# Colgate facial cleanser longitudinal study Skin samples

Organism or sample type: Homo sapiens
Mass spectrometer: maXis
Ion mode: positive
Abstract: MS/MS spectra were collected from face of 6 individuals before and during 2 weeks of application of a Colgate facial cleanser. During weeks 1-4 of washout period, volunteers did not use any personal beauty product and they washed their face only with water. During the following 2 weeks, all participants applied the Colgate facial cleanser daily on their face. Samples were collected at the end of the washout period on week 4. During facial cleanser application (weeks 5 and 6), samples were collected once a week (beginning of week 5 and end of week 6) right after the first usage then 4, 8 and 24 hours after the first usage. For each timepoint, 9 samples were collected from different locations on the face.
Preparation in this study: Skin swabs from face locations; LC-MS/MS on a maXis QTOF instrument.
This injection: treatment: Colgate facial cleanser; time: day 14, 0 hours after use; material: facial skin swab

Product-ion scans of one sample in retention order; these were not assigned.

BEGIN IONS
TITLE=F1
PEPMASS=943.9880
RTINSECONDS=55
262.1451 5
282.1468 8
383.1962 5
473.1571 5
480.4896 10
691.1915 6
749.1149 5
764.0959 5
941.4579 6
943.9966 100
END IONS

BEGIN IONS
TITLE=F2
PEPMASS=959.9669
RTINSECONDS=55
276.9307 23
337.0168 9
361.9482 10
545.9700 9
606.9756 13
695.1078 10
850.9785 9
877.2451 9
958.0042 39
959.9722 100
END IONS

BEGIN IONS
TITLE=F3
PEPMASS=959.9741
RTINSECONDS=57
250.9153 13
259.1123 9
277.0443 12
469.9348 10
553.1479 9
565.9604 19
799.0370 10
825.9681 13
957.9976 42
959.9728 100
END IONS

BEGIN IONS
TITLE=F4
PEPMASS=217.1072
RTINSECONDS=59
138.9891 7
173.1285 12
193.0004 9
194.9443 7
200.2061 7
217.1060 100
END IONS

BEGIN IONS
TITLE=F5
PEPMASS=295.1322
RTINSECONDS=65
120.0798 30
135.0785 16
156.0819 22
166.0881 60
167.0917 28
177.1230 13
211.0726 13
276.1346 15
277.0506 18
295.1282 100
END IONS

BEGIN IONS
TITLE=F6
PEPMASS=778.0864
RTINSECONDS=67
164.9218 11
337.1541 12
361.0189 12
429.9483 16
562.0092 21
637.3496 11
693.9866 100
694.9822 22
699.0156 11
736.0448 29
END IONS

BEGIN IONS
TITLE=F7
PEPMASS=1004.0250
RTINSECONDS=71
227.0856 16
228.1245 16
245.1429 18
253.1639 19
435.0837 13
751.0058 14
922.0197 13
943.9963 100
945.0013 22
945.6266 13
END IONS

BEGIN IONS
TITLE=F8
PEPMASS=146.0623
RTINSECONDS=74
115.9959 21
118.0653 100
119.0686 24
121.9725 12
129.0592 35
END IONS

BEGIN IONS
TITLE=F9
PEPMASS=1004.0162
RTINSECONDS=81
349.1507 9
396.8837 12
469.0478 8
482.9541 11
615.6084 9
663.0525 11
736.1774 10
794.6349 11
943.9914 100
944.9917 7
END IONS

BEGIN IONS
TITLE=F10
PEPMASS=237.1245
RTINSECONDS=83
123.1187 16
149.1341 13
166.0850 100
167.9757 4
218.1534 13
219.2190 10
END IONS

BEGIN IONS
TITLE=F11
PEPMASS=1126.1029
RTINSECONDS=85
188.0708 38
189.0728 5
205.0967 100
206.0984 13
922.0100 25
923.0165 5
END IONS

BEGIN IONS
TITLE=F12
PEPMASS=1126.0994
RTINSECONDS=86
188.0714 42
189.0736 6
205.0984 100
206.1010 13
922.0129 29
923.0177 4
END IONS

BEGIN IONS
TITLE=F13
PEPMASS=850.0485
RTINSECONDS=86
228.0836 4
256.9644 5
266.9224 4
319.9407 4
563.9664 11
583.9720 7
675.9868 11
808.0027 100
808.9977 15
850.0535 23
END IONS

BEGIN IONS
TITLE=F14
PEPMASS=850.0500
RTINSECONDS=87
175.9865 6
245.9367 4
258.9611 3
299.9389 4
594.2579 4
655.9711 7
675.9771 8
808.0090 100
809.0057 18
850.0441 56
END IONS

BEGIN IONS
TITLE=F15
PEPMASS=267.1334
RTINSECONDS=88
107.0878 21
147.1048 28
147.9668 16
166.0889 16
177.1742 16
185.0724 19
191.1133 21
200.1757 15
209.1199 22
267.1370 100
END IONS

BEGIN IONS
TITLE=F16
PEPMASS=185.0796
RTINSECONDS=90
101.0628 8
114.0574 12
153.0674 9
185.0817 100
END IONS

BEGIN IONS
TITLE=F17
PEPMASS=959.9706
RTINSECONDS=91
312.9561 12
329.1401 17
434.9407 27
462.0631 12
476.1901 17
845.1808 17
910.5906 13
931.0878 11
957.9590 82
959.9620 100
END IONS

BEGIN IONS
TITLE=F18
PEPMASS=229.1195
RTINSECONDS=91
84.0466 3
86.0998 8
116.0720 28
117.0933 3
118.0876 25
183.1147 69
184.1184 10
207.0567 3
211.1074 4
229.1203 100
END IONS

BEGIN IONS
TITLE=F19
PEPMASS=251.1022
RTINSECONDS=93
117.0945 9
139.0723 6
191.0302 8
195.1419 10
208.0693 10
217.1179 8
220.0315 3
223.1969 5
233.0981 10
251.1026 100
END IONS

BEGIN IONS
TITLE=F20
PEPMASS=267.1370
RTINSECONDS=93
85.1063 14
110.1104 8
166.0879 11
189.0385 11
195.1816 8
207.0616 10
221.0506 14
221.1323 14
265.1308 8
267.1363 100
END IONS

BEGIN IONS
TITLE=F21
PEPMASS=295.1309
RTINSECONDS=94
120.0768 22
130.0526 16
166.0882 45
237.1197 16
265.0672 14
272.1090 16
277.1165 47
277.1413 17
278.1158 17
295.1342 100
END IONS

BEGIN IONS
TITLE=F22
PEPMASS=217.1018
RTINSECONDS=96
144.0795 32
157.0578 4
175.0327 18
175.0640 20
183.1032 15
199.1087 14
199.1438 17
217.1003 100
END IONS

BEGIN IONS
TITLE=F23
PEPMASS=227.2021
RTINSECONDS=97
95.0839 84
110.1045 64
111.0804 86
116.0722 100
161.9715 90
169.0489 78
183.1077 95
191.1688 79
191.1861 80
227.2033 80
END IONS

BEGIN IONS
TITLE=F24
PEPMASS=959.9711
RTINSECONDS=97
185.0679 17
274.1101 15
293.2149 14
297.1455 15
321.9363 18
451.0899 15
701.1057 17
957.9576 22
957.9980 30
959.9705 100
END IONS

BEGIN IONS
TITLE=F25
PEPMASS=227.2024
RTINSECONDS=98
95.0913 61
112.1075 51
116.0747 100
123.1192 66
129.1252 83
185.0388 62
185.0840 66
187.1730 73
192.1062 52
209.1848 48
END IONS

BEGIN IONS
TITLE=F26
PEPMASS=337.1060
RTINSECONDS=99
116.0737 41
184.1080 16
249.1335 12
272.1397 13
293.1845 14
319.6804 19
320.1599 18
329.2144 13
335.1831 14
337.1082 100
END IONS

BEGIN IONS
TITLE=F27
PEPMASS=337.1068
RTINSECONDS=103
175.1108 16
189.0334 12
244.0923 17
253.1297 13
274.1898 11
277.1200 13
299.1906 20
335.1301 11
335.1910 14
337.1083 100
END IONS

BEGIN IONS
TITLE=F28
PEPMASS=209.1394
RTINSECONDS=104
84.0852 100
97.9905 88
158.1070 16
164.0702 51
185.1338 75
189.0439 91
207.0521 82
END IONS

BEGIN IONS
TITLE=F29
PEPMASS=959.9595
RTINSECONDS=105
425.1439 20
431.9524 16
459.1538 17
517.1738 16
542.3398 20
565.9537 17
659.9462 16
863.2778 16
957.9916 30
959.9667 100
END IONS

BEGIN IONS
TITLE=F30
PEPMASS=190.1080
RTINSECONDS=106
144.0988 100
190.1079 49
END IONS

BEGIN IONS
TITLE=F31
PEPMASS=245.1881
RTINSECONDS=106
132.1025 12
181.0491 44
185.0775 100
185.1090 34
186.0821 27
192.0513 13
199.0697 48
209.1050 7
209.1490 39
226.2242 33
END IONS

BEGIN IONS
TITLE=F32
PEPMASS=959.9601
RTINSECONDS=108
303.0058 20
482.2188 18
529.3835 16
538.1199 15
544.9809 17
546.0666 18
680.0264 19
799.1379 16
957.9875 36
959.9621 100
END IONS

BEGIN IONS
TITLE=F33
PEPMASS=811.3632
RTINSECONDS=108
110.0729 10
254.1228 10
326.1499 11
328.1436 9
407.2392 15
518.2336 12
536.2465 23
537.2775 10
793.3188 13
811.3632 100
END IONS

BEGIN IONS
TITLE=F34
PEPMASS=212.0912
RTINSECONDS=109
84.0459 13
85.1005 27
123.1185 23
137.1089 28
149.0604 22
171.9628 31
212.0876 100
END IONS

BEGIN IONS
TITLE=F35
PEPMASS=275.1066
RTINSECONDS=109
159.0943 17
176.0968 16
184.0709 9
194.0597 9
202.0882 27
240.1237 9
256.1294 11
257.0888 10
273.1101 12
275.1068 100
END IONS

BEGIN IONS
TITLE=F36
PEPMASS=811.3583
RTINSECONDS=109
195.0947 18
266.1413 22
275.1240 17
369.0956 14
408.9997 14
525.2161 24
530.2989 14
542.9993 21
742.1978 18
811.3630 100
END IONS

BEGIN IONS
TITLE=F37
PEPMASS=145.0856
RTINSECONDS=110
121.9678 44
145.0867 100
END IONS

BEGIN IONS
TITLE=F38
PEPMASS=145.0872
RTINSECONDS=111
89.0619 12
101.9883 10
112.0441 3
121.9641 14
122.1140 3
145.0862 100
END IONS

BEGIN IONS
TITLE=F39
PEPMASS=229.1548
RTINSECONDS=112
116.0739 100
135.1026 74
182.0569 35
204.9548 19
204.9757 38
211.0919 38
225.0696 64
END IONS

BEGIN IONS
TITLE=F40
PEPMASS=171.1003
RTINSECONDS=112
130.0117 18
148.0128 12
159.1097 14
167.0256 10
171.1029 100
END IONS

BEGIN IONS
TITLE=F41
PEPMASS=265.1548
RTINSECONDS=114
120.0832 34
120.9615 12
121.0399 13
188.0827 11
192.9790 13
219.1566 15
241.0883 15
244.0259 10
249.1526 9
265.1573 100
END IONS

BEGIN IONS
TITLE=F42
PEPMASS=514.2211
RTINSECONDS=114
148.0623 19
183.1113 19
199.0721 17
211.1128 16
217.0815 15
235.0914 100
236.0985 29
298.1370 15
326.1450 10
472.2178 11
END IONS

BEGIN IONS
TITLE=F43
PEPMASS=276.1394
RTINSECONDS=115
116.1086 29
119.0658 22
146.0662 21
159.0964 100
168.0870 24
202.0867 77
205.0959 96
231.1195 25
256.1300 31
276.1378 32
END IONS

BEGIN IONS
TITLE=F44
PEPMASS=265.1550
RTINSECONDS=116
93.0732 17
97.0616 18
120.0786 49
130.0536 20
161.1411 17
167.9315 3
205.1688 12
230.1421 12
263.1255 12
265.1573 100
END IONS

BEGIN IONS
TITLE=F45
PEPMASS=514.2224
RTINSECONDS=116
102.0558 32
148.0599 100
183.1191 42
189.0887 29
210.0976 28
211.1087 37
217.0786 29
235.0914 79
368.1470 31
496.2173 39
END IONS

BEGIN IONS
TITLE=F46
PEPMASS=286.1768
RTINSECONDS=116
84.0826 14
85.1026 16
110.0750 13
127.0877 14
132.1043 15
170.0628 20
177.0686 17
243.2375 13
266.1386 14
286.1797 100
END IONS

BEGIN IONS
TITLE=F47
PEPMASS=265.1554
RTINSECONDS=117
108.0517 56
120.0818 100
130.0521 75
130.1065 94
166.0858 91
219.1567 71
219.1832 56
229.1524 62
239.9683 60
247.1281 70
END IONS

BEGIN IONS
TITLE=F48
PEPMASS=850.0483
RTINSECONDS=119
246.9319 7
248.9187 5
288.0013 6
320.9331 8
543.9565 6
563.9683 5
675.9761 22
807.9991 100
809.0002 27
850.0502 37
END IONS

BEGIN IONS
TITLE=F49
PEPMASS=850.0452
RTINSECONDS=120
359.9544 5
431.9471 8
441.9962 4
523.9502 8
543.9673 8
563.9677 8
675.9763 7
807.9998 100
809.0031 12
850.0474 33
END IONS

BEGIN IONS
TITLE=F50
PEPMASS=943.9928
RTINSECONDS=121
246.9248 7
441.1029 5
458.9341 10
476.1240 6
491.0335 6
539.5862 7
694.3474 8
847.4108 7
928.7000 8
943.9901 100
END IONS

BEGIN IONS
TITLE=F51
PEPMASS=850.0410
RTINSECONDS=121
227.9332 5
299.9281 5
359.9517 5
583.9647 5
655.9846 8
675.9880 15
807.9980 100
809.0081 25
809.9943 6
850.0443 49
END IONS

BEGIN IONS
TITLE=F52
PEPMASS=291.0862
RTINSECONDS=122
123.0456 25
139.0404 100
139.1092 16
161.0651 19
169.0521 25
249.0869 24
275.1562 16
284.9745 17
289.1286 18
291.0818 87
END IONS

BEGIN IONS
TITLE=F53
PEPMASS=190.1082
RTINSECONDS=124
118.0883 5
144.1041 100
145.1042 6
162.0063 4
165.9854 4
167.9672 4
172.0999 30
173.1045 3
184.9622 4
190.1092 75
END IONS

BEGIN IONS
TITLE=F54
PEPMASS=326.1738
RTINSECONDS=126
86.0988 13
139.1360 10
167.0870 12
183.1515 10
204.0883 15
280.1607 66
281.1758 10
297.1798 17
307.1072 13
326.1696 100
END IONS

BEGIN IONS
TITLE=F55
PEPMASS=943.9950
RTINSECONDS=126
197.1329 9
222.1097 9
241.1193 8
327.9055 7
338.1380 10
546.1602 8
549.1213 8
800.3254 11
807.3931 7
944.0013 100
END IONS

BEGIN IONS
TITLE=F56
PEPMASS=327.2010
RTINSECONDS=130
91.0569 87
97.1037 88
110.0668 92
136.0759 77
213.1557 100
215.1459 76
264.1775 97
265.0986 93
301.9621 96
325.1324 80
END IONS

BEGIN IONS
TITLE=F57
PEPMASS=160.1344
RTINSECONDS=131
86.0969 24
141.9602 6
160.1347 100
END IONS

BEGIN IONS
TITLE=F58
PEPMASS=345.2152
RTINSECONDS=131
185.0827 100
187.1090 87
201.1266 28
214.1192 27
215.1103 64
228.1372 24
229.1252 22
246.1457 34
327.2021 44
345.2178 70
END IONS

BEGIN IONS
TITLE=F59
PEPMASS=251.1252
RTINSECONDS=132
98.0689 11
143.0716 14
177.0910 12
179.0880 16
205.0813 10
205.1099 16
215.1367 15
219.0174 17
245.9871 18
251.1292 100
END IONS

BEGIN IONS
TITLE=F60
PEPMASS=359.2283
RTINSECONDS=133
116.0699 54
183.1104 62
190.0875 63
203.1015 53
203.1587 56
211.1127 58
217.1248 63
228.1298 100
247.1245 65
357.2357 74
END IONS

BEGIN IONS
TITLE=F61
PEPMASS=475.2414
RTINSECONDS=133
124.0785 19
136.0735 19
186.1201 21
201.1247 42
229.1193 59
231.1765 19
247.1312 100
269.1572 21
285.0972 22
475.2462 55
END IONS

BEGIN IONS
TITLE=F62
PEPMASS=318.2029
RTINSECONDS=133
85.0424 27
113.0772 24
132.1080 34
159.1152 100
187.1090 86
188.1092 29
193.1286 24
201.1245 23
235.1070 31
316.2083 50
END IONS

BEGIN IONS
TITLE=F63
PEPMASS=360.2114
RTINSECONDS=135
132.1079 39
150.0606 26
163.0815 29
199.1425 23
208.1002 100
213.1620 24
228.1363 46
316.1393 20
342.2100 26
360.2125 40
END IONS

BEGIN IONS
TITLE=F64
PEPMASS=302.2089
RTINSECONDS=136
99.0444 16
129.1087 12
130.0883 12
132.1042 20
171.1157 100
172.1169 17
178.1219 12
185.1305 42
188.0800 19
302.2107 31
END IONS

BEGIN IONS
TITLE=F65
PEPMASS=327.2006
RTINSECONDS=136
89.0592 31
133.0882 27
136.0752 15
177.1232 14
183.1545 12
205.0950 12
215.1351 21
229.1508 21
282.1215 14
327.1977 100
END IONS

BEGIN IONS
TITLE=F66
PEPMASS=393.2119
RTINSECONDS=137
147.1077 9
149.0277 10
184.0919 10
193.0838 9
213.1644 26
233.1648 11
254.1516 9
261.0966 10
295.1566 12
393.2079 100
END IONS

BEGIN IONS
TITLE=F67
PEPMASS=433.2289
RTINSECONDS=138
156.0816 18
157.0865 21
168.0806 19
219.1448 19
231.1716 39
284.1231 100
302.1362 43
303.1373 34
415.2515 44
431.3013 20
END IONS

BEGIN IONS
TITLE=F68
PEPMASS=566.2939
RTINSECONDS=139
113.0737 13
211.1017 21
248.1210 14
321.1584 16
325.1480 14
339.1729 14
369.1806 16
403.2408 19
441.1599 13
566.2897 100
END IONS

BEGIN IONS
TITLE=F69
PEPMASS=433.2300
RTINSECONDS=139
86.0970 11
185.0551 18
231.1715 21
244.1378 12
269.1557 11
283.1207 10
284.1242 100
302.1351 94
415.2480 13
433.2340 48
END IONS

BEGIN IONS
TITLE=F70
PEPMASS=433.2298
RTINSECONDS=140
185.0574 14
203.0679 14
213.1564 10
231.1689 55
278.1526 9
284.1248 100
302.1351 96
303.1363 10
415.2537 14
433.2258 51
END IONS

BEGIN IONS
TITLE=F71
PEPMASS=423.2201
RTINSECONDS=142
101.0641 13
175.1058 14
186.1313 12
228.0967 12
267.1368 19
283.1538 13
357.0600 13
406.2110 15
421.2167 13
423.2206 100
END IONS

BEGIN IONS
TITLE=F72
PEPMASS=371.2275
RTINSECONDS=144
129.0489 13
130.0517 14
133.0856 43
145.0885 12
165.0599 12
177.1091 44
221.1388 20
353.2296 12
369.1382 12
371.2317 100
END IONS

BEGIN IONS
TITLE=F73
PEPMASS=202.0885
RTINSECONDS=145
101.1153 14
120.0858 15
129.0504 10
147.0652 10
156.0737 13
156.1040 13
173.1309 15
184.0730 31
187.1114 15
202.0892 100
END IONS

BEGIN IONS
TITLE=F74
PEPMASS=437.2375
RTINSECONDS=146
139.0573 6
231.1567 7
238.1129 5
239.0463 9
285.0825 6
303.1547 6
305.1028 5
339.1481 7
346.1442 5
437.2347 100
END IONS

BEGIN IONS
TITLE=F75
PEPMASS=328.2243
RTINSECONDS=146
86.0999 15
165.0907 16
175.0401 16
182.0802 15
185.1626 26
213.1691 39
227.1771 20
231.1722 25
269.1363 100
285.2805 18
END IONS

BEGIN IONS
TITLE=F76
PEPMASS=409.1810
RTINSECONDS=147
99.0809 21
154.0666 24
168.1152 23
175.1236 19
233.1359 19
249.1163 35
291.1440 19
321.1329 22
390.2033 18
407.1911 100
END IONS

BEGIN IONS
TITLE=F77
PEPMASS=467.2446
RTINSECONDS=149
119.0865 70
135.1137 86
166.0797 75
227.1782 68
251.1236 70
253.1461 76
265.1469 72
362.1905 72
465.0641 84
465.2377 100
END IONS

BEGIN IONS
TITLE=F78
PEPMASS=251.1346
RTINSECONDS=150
86.0962 19
117.0881 10
133.9642 10
140.0805 11
163.1128 16
190.0976 16
191.1041 100
192.1033 25
201.0117 11
231.0110 11
END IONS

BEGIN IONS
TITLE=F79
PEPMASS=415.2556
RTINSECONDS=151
89.0664 12
130.0688 16
132.1001 12
133.0863 38
170.1228 12
177.1154 14
187.1531 13
247.1427 11
397.2340 14
415.2534 100
END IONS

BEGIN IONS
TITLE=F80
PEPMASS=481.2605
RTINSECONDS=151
86.0962 88
166.0918 43
181.0639 56
204.1340 51
211.0836 48
231.1060 60
239.1073 45
277.1186 100
293.1372 43
406.2055 50
END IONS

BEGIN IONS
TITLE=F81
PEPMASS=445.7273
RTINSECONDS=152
106.0500 78
187.1090 100
215.1348 63
221.0743 43
231.1037 37
245.1898 44
247.1247 43
345.2301 33
349.1657 33
385.1861 35
END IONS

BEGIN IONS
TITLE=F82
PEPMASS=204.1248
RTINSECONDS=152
86.0968 5
101.1167 3
120.0798 5
143.1202 2
158.1172 100
159.1212 12
186.0779 2
186.1141 18
187.1222 3
204.1227 49
END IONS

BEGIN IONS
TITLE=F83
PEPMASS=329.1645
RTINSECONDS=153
86.0995 16
150.1003 12
161.0608 12
199.1451 18
215.1092 12
238.0833 12
245.1163 14
269.1395 100
275.1265 14
293.1789 13
END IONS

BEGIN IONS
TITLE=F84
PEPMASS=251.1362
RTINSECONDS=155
120.0589 11
121.0408 15
124.0360 12
177.0545 18
183.1400 11
191.1046 100
192.1056 18
195.1303 12
199.0733 12
232.1184 10
END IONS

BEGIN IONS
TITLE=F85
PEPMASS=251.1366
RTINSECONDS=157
86.0954 7
191.1045 100
192.1077 16
197.1323 6
232.1331 5
233.0785 5
END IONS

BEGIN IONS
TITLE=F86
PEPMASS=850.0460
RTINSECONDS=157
236.9548 5
299.9266 12
339.9460 9
471.9584 7
543.9660 8
675.9684 10
807.9985 100
808.9903 24
810.0035 12
850.0489 37
END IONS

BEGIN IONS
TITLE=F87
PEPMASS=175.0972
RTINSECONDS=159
111.0821 15
129.0900 4
133.9762 11
135.0408 7
142.0367 9
157.0899 24
158.0110 15
175.0980 100
END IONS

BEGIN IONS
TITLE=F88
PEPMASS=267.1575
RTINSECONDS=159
109.1037 19
187.0749 16
195.1045 16
205.1298 11
219.0971 13
233.1138 11
249.1129 83
250.1164 26
251.2451 12
267.1549 100
END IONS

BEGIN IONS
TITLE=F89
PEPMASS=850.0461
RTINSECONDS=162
431.9526 8
471.9608 6
543.9589 6
563.9651 7
583.9962 7
655.9755 8
675.9839 17
808.0026 100
809.0095 16
850.0544 37
END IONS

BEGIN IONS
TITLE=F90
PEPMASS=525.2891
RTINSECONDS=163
84.0438 7
120.0796 5
121.0857 4
181.0538 8
183.1158 4
219.1012 4
230.0794 3
244.0965 4
523.2803 7
525.2909 100
END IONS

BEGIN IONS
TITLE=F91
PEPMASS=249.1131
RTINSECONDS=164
86.0983 13
170.0751 16
187.0719 10
191.0302 19
204.0736 15
219.1113 9
231.1027 11
239.0377 12
246.1476 8
249.1125 100
END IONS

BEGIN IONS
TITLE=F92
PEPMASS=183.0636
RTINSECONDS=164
133.0273 12
159.9692 12
167.0708 11
183.0620 100
END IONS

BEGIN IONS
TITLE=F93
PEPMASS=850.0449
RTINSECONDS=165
251.1473 8
290.1357 5
295.9406 5
369.9362 5
563.9816 6
675.9745 10
808.0027 100
809.0081 11
810.0394 6
850.0571 35
END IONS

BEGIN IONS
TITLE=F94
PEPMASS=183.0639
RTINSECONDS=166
97.9699 19
110.0752 7
141.9531 8
159.9738 10
183.0626 100
END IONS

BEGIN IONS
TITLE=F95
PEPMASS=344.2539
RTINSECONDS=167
101.0733 10
105.0686 8
132.1057 15
181.0500 51
185.1637 71
213.1618 100
227.1788 15
228.1802 8
231.1748 15
232.1708 9
END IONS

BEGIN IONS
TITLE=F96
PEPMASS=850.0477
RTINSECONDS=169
233.9039 6
246.9294 6
282.0769 5
359.9471 6
543.9488 5
655.9801 9
675.9760 11
808.0018 100
809.0033 36
850.0486 47
END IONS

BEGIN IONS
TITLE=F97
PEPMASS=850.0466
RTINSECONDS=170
299.9358 12
307.1136 8
543.9580 19
563.9724 21
592.0235 9
655.9903 8
675.9773 26
808.0034 100
809.0011 52
850.0511 76
END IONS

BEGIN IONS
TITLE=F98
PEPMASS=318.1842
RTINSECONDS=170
133.0865 16
136.0809 23
139.1033 16
159.0886 25
160.0907 20
170.0610 26
177.0942 24
177.1109 27
301.1548 100
302.1657 21
END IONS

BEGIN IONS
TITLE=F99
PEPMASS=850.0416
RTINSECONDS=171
227.9309 9
242.1160 7
319.9354 7
543.9482 10
655.9791 10
675.9833 15
676.9805 9
807.9966 100
809.0112 17
850.0490 33
END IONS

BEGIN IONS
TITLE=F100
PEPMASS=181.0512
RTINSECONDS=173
123.0466 10
181.0527 100
END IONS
